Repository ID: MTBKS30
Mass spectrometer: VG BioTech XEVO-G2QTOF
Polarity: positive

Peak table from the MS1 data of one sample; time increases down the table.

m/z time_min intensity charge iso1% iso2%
102.076 12.00 1.7e2 - - -
707.491 12.00 1.6e2 - - -
350.186 12.00 1.4e2 - - -
640.533 12.01 3.1e2 - - -
750.541 12.01 2.4e2 - - -
254.154 12.02 3.7e2 - - -
236.144 12.02 3.4e2 - - -
182.193 12.02 2.8e2 - - -
706.479 12.02 2.8e2 - - -
706.506 12.02 2.8e2 - - -
728.589 12.02 2.3e2 - - -
189.962 12.02 2.2e2 - - -
684.566 12.02 2.2e2 1 48 -
246.116 12.02 1.6e2 - - -
349.125 12.02 1.4e2 - - -
927.645 12.02 1.3e2 1 73 -
351.191 12.03 3.8e2 1 24 -
677.458 12.03 2.0e2 - - -
375.215 12.03 1.6e2 - - -
1014.665 12.03 1.5e2 - - -
526.320 12.05 4.8e2 1 26 -
124.086 12.05 4.5e2 - - -
661.487 12.05 3.1e2 1 52 -
684.555 12.05 2.8e2 - - -
111.020 12.05 2.0e2 - - -
367.191 12.05 1.9e2 - - -
103.956 12.05 1.8e2 - - -
290.147 12.05 1.6e2 - - -
662.475 12.06 2.7e2 - - -
231.099 12.06 2.1e2 - - -
224.166 12.07 4.1e2 - - -
969.644 12.07 3.7e2 - - -
112.088 12.07 3.3e2 - - -
233.076 12.07 2.9e2 - - -
926.634 12.07 2.8e2 - - -
284.333 12.07 2.3e2 - - -
772.608 12.07 2.1e2 - - -
552.497 12.07 1.6e2 - - -
187.126 12.07 1.5e2 - - -
529.387 12.08 4.3e2 - - -
526.820 12.08 1.8e2 2 70 -
839.571 12.08 1.6e2 - - -
282.228 12.08 1.5e2 - - -
171.149 12.08 4.3e2 - - -
242.282 12.08 4.0e2 - - -
507.220 12.08 2.6e2 1 36 -
529.379 12.08 2.0e2 - - -
663.473 12.08 1.7e2 - - -
355.407 12.08 1.5e2 - - -
589.417 12.08 1.4e2 - - -
349.176 12.09 4.0e2 1 31 -
234.961 12.09 3.5e2 - - -
485.359 12.09 2.9e2 - - -
441.340 12.09 2.6e2 1 36 -
189.960 12.09 1.6e2 - - -
273.165 12.09 1.4e2 - - -
816.626 12.09 1.4e2 - - -
102.070 12.09 1.4e2 - - -
251.184 12.12 2.8e2 - - -
337.210 12.12 2.2e2 - - -
705.479 12.13 2.4e2 - - -
122.927 12.13 2.3e2 - - -
530.395 12.13 1.5e2 - - -
765.525 12.13 1.3e2 - - -
731.130 12.13 1.3e2 - - -
242.288 12.14 2.7e2 - - -
334.047 12.14 1.6e2 - - -
145.985 12.14 1.4e2 - - -
129.068 12.16 2.0e2 - - -
179.064 12.16 1.7e2 - - -
351.182 12.16 1.7e2 - - -
224.164 12.17 3.3e2 - - -
202.179 12.17 1.8e2 - - -
235.137 12.17 1.5e2 - - -
351.198 12.18 4.0e2 - - -
429.236 12.18 3.4e2 - - -
565.147 12.18 2.4e2 - - -
353.217 12.18 1.9e2 - - -
369.205 12.18 1.6e2 - - -
337.218 12.18 1.5e2 - - -
224.159 12.19 3.2e2 - - -
335.185 12.19 2.2e2 - - -
191.961 12.19 1.5e2 - - -
170.099 12.19 1.4e2 - - -
187.130 12.19 1.4e2 - - -
705.492 12.20 2.8e2 - - -
365.164 12.21 2.3e2 - - -
526.233 12.21 2.1e2 - - -
338.347 12.21 1.6e2 - - -
224.168 12.22 2.9e2 - - -
347.185 12.22 1.6e2 - - -
254.156 12.23 3.8e2 - - -
527.225 12.23 1.4e2 - - -
128.107 12.25 2.8e2 - - -
235.181 12.25 2.3e2 - - -
368.189 12.25 1.8e2 - - -
375.214 12.25 1.5e2 - - -
369.193 12.25 1.5e2 - - -
189.958 12.25 1.4e2 - - -
124.088 12.26 4.2e2 - - -
